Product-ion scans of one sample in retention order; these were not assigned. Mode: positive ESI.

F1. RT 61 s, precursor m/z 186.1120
strong (>30%): 145.987 153.959 154.992 155.953 155.991
medium (5-30%): 115.982 116.910 116.984 121.913 123.990 124.991 125.989 126.986 134.922 134.994 136.918 138.916 140.914 140.930 144.988 146.985 150.952 151.909 151.943 156.948 156.989 157.951 166.941 167.939 168.964 169.919 169.936 170.966 176.969 182.944 186.113

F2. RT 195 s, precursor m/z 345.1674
strong (>30%): 345.167
medium (5-30%): 155.070 186.097 240.232 241.234 301.141
weak (<5%): 105.069 139.025 147.072 160.075 163.071 165.057 171.112 173.088 183.177 229.119 242.239 260.134 309.183 328.167 329.168 343.143

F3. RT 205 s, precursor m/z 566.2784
strong (>30%): 566.279
medium (5-30%): 97.013 101.060 120.090 121.068 129.053 138.037 142.079 153.060 166.070 194.104 250.134 262.125 360.201 378.212

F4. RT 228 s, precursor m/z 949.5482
strong (>30%): 479.260 493.277 494.278
medium (5-30%): 479.308 480.262 495.280
weak (<5%): 381.206

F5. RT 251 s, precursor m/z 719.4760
strong (>30%): 245.106 263.117 415.237 567.356
medium (5-30%): 209.086 227.095 228.099 246.110 264.118 281.126 379.217 397.226 416.239 419.178 433.248 437.191 568.360
weak (<5%): 210.093 215.097 251.124 267.114 307.201 355.184 377.143 380.217 398.234 417.240 418.252 434.252 438.242 465.167 493.277 546.288 549.343 550.343 569.359

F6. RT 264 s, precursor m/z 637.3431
strong (>30%): 285.146 313.179 328.225 331.189
medium (5-30%): 203.104 204.114 244.144 286.151 302.146 314.183 329.229 330.230 332.192 335.157
weak (<5%): 134.071 153.054 181.084 236.103 237.083 243.138 259.129 273.146 284.137 287.158 329.167 333.187 345.111 347.156

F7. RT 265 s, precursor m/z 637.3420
strong (>30%): 285.146 328.224 331.188
medium (5-30%): 189.085 203.105 204.111 233.111 244.146 286.148 302.145 313.178 329.169 329.227 330.184 332.190 353.166
weak (<5%): 163.074 203.067 329.142 335.167

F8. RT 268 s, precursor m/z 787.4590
strong (>30%): 479.260 480.264
medium (5-30%): 297.166 345.202 481.272
weak (<5%): 221.197 287.088 331.184 332.188 346.209 363.213 480.178 493.291

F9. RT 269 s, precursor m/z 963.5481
strong (>30%): 249.080 267.090 329.143 347.152 348.156 365.166
medium (5-30%): 181.018 227.057 237.079 250.085 251.092 256.100 265.073 268.096 279.091 281.105 285.101 286.098 289.111 301.109 307.124 311.132 330.146 331.155 345.121 347.110 349.158 363.147 366.169 383.178 459.211 539.265 619.332 637.336 638.338 653.327

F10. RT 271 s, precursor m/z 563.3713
strong (>30%): 245.113 256.168 331.188
medium (5-30%): 149.095 159.116 164.080 171.115 172.095 173.094 189.076 191.105 203.104 204.111 246.120 254.101 255.100 257.171 274.179 313.177 314.182 328.222 332.191 333.196 379.169 547.379 563.372
weak (<5%): 147.116 155.083 183.114 190.092 197.128 221.126 273.186 275.199 332.270 495.305

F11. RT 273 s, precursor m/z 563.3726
strong (>30%): 205.085 331.188
medium (5-30%): 143.084 159.118 164.079 172.096 173.093 179.069 183.114 206.089 237.161 245.114 246.122 254.100 255.104 256.167 257.167 261.152 273.184 274.175 275.204 285.144 285.184 291.193 313.179 328.227 329.227 332.196 333.247 345.117 379.182 547.380 548.372 563.368
weak (<5%): 181.077 339.229

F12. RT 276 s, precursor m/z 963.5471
strong (>30%): 227.059 329.142 347.152 365.159
medium (5-30%): 209.047 211.060 213.043 221.055 225.045 226.045 227.112 228.062 229.061 241.077 245.071 249.077 261.058 267.090 283.086 296.092 311.129 312.132 330.146 335.160 345.138 348.154 349.156 351.147 366.172 370.162 499.235 539.267 637.344 638.344
weak (<5%): 223.064 313.144

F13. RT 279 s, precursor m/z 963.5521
strong (>30%): 329.143 347.155 359.221 493.277 494.279
medium (5-30%): 169.017 183.035 187.029 205.038 209.049 227.059 245.073 267.094 307.122 311.131 330.146 348.155 349.156 360.224 365.164 459.205 471.210 495.284 619.326 637.341 638.341 655.353
weak (<5%): 119.084 191.035 193.055 199.027 201.046 228.061 317.142 499.236 579.292

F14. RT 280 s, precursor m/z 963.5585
strong (>30%): 329.141 347.152 359.220 493.278
medium (5-30%): 169.018 187.028 205.038 267.091 330.145 348.158 360.222 365.162 459.205 494.282 495.285 637.340 655.352 656.354 963.565
weak (<5%): 151.008 185.011 199.027 239.061 245.069 249.077 307.117 311.130 357.180 366.173 393.190 441.193 460.206 471.204 499.231 539.264 619.324

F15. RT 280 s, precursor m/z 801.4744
strong (>30%): 359.220 493.278
medium (5-30%): 259.131 360.223 494.281 495.284
weak (<5%): 358.203 361.225 393.187 491.258 496.286

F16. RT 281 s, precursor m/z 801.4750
strong (>30%): 359.219 493.277 494.280
medium (5-30%): 259.129 357.202 360.223 491.260 495.284
weak (<5%): 157.047 270.070 331.192 339.192 358.207 359.291 361.226 393.187 394.192 491.194 492.267 493.345 494.355 496.284

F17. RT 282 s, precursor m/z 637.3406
strong (>30%): 165.052 331.189
medium (5-30%): 166.054 205.083 245.114 313.177 332.193
weak (<5%): 133.080 163.071 173.093 193.088 204.112 206.085 221.116 244.144 285.146 314.181 327.190 328.221 331.247 333.191 347.158

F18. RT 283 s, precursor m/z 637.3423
strong (>30%): 165.051 331.187
medium (5-30%): 166.056 205.080 245.116 313.177 332.191 347.154
weak (<5%): 204.113 206.084 213.124 244.135 246.119 285.146 314.181 327.199 328.224 329.206 333.199

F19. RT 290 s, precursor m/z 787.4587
strong (>30%): 479.262
medium (5-30%): 259.127 331.189 341.207 359.217 379.168 480.264 481.267
weak (<5%): 205.086 221.116 331.236 332.189 360.218 474.311

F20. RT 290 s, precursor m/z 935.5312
strong (>30%): 359.220 479.261 480.265
medium (5-30%): 360.221 361.227 475.267 480.322 481.271 935.527
weak (<5%): 476.249

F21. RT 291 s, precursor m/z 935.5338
strong (>30%): 479.261 480.265
medium (5-30%): 359.216 360.223 935.526
weak (<5%): 259.129 379.169 379.208 380.181 475.266 476.268 477.232 481.266 482.219

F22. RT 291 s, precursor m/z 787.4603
strong (>30%): 479.261
medium (5-30%): 331.188 333.201 359.218 360.222 379.174 480.265 481.264
weak (<5%): 165.049 259.135 313.177 328.220 332.188 493.283 494.275

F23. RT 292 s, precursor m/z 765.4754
strong (>30%): 359.219 479.261 480.262
medium (5-30%): 259.127 309.200 310.202 360.222 361.229 481.270
weak (<5%): 379.168 475.263 482.265

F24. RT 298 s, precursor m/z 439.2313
strong (>30%): 437.216 439.230
medium (5-30%): 195.086 221.188

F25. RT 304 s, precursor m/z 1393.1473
strong (>30%): 627.142 707.068 708.072 709.067
medium (5-30%): 628.145 710.071
weak (<5%): 303.132 315.130 331.100 337.104 373.166 374.161 379.096 395.146 439.212 457.217 461.015 489.008 499.228 539.138 549.026 567.125 568.131 581.158 628.217 629.139 702.113 704.110 705.120 708.170 711.074 712.062 750.086 1057.235 1391.146 1393.145

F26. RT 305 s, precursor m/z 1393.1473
strong (>30%): 707.070 708.072 709.068
medium (5-30%): 315.124 627.143 628.146 704.109 710.072
weak (<5%): 251.185 301.175 333.101 333.132 355.155 356.160 362.105 373.170 395.133 439.206 499.234 567.128 568.120 585.143 609.036 627.068 627.228 629.150 705.111 706.985 708.175 709.191 711.075 727.073 748.091 1391.160 1393.133

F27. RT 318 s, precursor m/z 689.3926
strong (>30%): 271.130 357.203
medium (5-30%): 230.127 231.100 243.136 259.130 272.134 293.111 339.193 340.195 355.184 358.206 361.104 361.173 379.187 380.189
weak (<5%): 145.067 153.056 190.100 229.118 245.117 281.198 356.186 359.198 362.181

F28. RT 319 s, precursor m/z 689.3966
strong (>30%): 271.131 357.204
medium (5-30%): 230.130 231.103 243.139 270.119 272.135 293.108 328.221 339.193 353.173 358.206 359.209 361.169 375.205 379.181

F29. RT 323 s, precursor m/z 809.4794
strong (>30%): 475.266 476.269
medium (5-30%): 215.067 321.129 341.208 349.127 479.257
weak (<5%): 155.142 205.083 216.071 231.096 342.213 350.124 357.203 358.205 359.222 451.232 457.251 471.136 472.142 474.246 476.212 477.270 493.275 494.285

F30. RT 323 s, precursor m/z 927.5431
strong (>30%): 475.266 476.270
medium (5-30%): 215.067 341.209 349.124 477.274 479.263 927.544
weak (<5%): 205.088 216.072 321.132 342.211 349.166 350.125 457.250 493.289

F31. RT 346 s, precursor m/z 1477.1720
strong (>30%): 749.082 751.081
medium (5-30%): 481.222 541.242 609.133 623.164 669.156 670.158 750.084 752.084
weak (<5%): 223.148 241.157 251.179 279.174 297.185 339.197 399.218 407.085 421.199 482.221 539.166 541.160 542.246 549.108 610.137 621.169 622.171 624.171 671.157 753.085

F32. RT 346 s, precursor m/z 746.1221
strong (>30%): 223.147 237.164 238.171 239.180 281.190 317.090 318.096 319.087 320.096 335.101 360.108 362.107 445.003 446.999 487.013 489.011 547.036 549.033 607.057 609.054
medium (5-30%): 183.119 195.117 241.160 279.174 321.086 323.085 359.102 363.102 365.084 377.112 379.110 490.016 548.037 610.057 669.069 669.155

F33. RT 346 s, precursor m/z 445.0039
strong (>30%): 239.181 318.098 320.096
medium (5-30%): 98.975 140.000 143.084 158.996 169.098 181.103 183.115 184.119 197.133 198.136 210.139 223.149 224.157 227.106 237.164 238.172 239.143 240.186 241.158 263.119 279.175 280.174 287.130 300.929 303.076 305.076 318.058 319.102 321.101 427.299 445.005
weak (<5%): 209.129 282.918

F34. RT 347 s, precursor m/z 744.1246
strong (>30%): 223.148 237.165 238.172 239.179 281.189 317.091 318.099 319.090 320.096 335.101 337.101 360.108 362.107 445.001 446.999 487.014 489.013 547.034 549.036 607.054 609.052
medium (5-30%): 195.117 241.158 323.079 359.101 365.078 377.113 379.111 420.127 446.000 488.016 505.019 507.024 548.039 667.076 669.076

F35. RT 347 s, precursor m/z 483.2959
strong (>30%): 221.191
medium (5-30%): 99.042 109.064 123.080 124.084 141.093 222.192 223.150 281.184 321.086 360.103 480.263 483.295
weak (<5%): 109.100 137.097 265.157

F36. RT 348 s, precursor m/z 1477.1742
strong (>30%): 749.082 751.080
medium (5-30%): 421.198 481.221 541.242 609.134 669.155 670.158 750.085 752.082
weak (<5%): 223.149 237.164 241.158 279.173 297.184 339.195 377.113 379.188 399.214 407.090 422.201 425.096 459.241 467.108 482.224 485.116 542.245 543.248 549.110 610.136 621.169 622.167 623.166 624.166 671.162 753.083

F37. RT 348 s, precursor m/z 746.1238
strong (>30%): 169.100 195.116 223.147 237.163 238.169 239.179 241.160 280.182 281.191 317.087 318.096 319.088 320.094 361.100 487.013 489.010 547.034 549.033 607.055 609.056 669.074
medium (5-30%): 119.085 157.100 279.175 303.071 321.089 323.083 359.100 379.109 421.200 445.001 447.001 488.014 548.041 608.058 610.054

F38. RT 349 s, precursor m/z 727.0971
strong (>30%): 195.117 223.148 237.165 238.171 239.180 281.188 317.090 319.089 320.094 321.086 323.083 359.102 360.106 361.098 362.106 407.086 487.014 489.012 505.024 547.036 549.033 607.058 609.055
medium (5-30%): 157.099 181.101 196.123 197.132 221.134 224.153 280.183 318.097 365.079 445.003 488.020 507.024 548.036

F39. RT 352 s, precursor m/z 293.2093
strong (>30%): 293.209
medium (5-30%): 119.088 149.137 257.194 259.213 275.098 275.202 277.214

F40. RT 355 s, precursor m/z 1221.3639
strong (>30%): 493.278 494.281
medium (5-30%): 359.221 360.221 491.254 495.284 749.079 751.080
weak (<5%): 750.081

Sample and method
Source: Cyanobacteria
Acquired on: maXis
Data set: Cyanobacteria Plate 32 33 34
Tags: cyanobacterial extracts
